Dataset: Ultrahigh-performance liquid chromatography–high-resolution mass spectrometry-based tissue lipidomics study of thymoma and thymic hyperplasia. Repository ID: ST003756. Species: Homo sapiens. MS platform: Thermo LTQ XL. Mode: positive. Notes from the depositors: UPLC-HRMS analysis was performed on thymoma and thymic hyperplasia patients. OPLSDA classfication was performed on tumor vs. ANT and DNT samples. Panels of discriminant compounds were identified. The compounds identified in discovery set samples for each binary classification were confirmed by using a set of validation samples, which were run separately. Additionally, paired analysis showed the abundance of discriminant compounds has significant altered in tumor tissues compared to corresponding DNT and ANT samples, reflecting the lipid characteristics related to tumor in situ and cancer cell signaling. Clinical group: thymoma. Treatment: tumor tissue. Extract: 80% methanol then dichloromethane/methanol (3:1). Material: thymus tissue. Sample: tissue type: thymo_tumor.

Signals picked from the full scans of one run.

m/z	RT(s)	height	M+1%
810.734	507	3.8e4	-
810.427	507	3.3e4	-
833.584	507	2.4e4	-
151.061	507	2.3e4	-
810.833	507	2.0e4	-
836.588	507	2.0e4	-
755.487	507	1.8e4	-
811.670	508	5.4e4	-
810.467	508	4.8e4	-
810.748	508	3.8e4	-
810.542	509	1.0e5	-
810.552	509	9.4e4	-
760.767	509	3.3e4	-
103.111	509	3.2e4	-
811.697	509	3.2e4	-
762.635	509	2.7e4	-
757.624	510	1.7e5	-
832.580	510	4.9e4	-
810.707	510	4.4e4	-
783.638	511	1.4e5	40
812.543	511	1.3e5	-
198.168	511	8.9e4	-
761.525	511	6.0e4	-
810.723	511	5.8e4	58
786.692	511	5.5e4	-
761.656	511	5.2e4	-
966.277	511	3.0e4	-
733.558	511	2.8e4	-
786.441	511	2.7e4	-
760.833	511	2.6e4	-
520.508	511	1.7e4	-
738.544	512	1.2e5	38
200.036	512	6.5e4	-
786.484	512	5.2e4	35
726.529	512	5.0e4	-
760.725	512	3.7e4	-
716.523	512	3.6e4	49
848.555	512	3.1e4	54
787.707	512	3.0e4	-
540.525	512	2.1e4	-
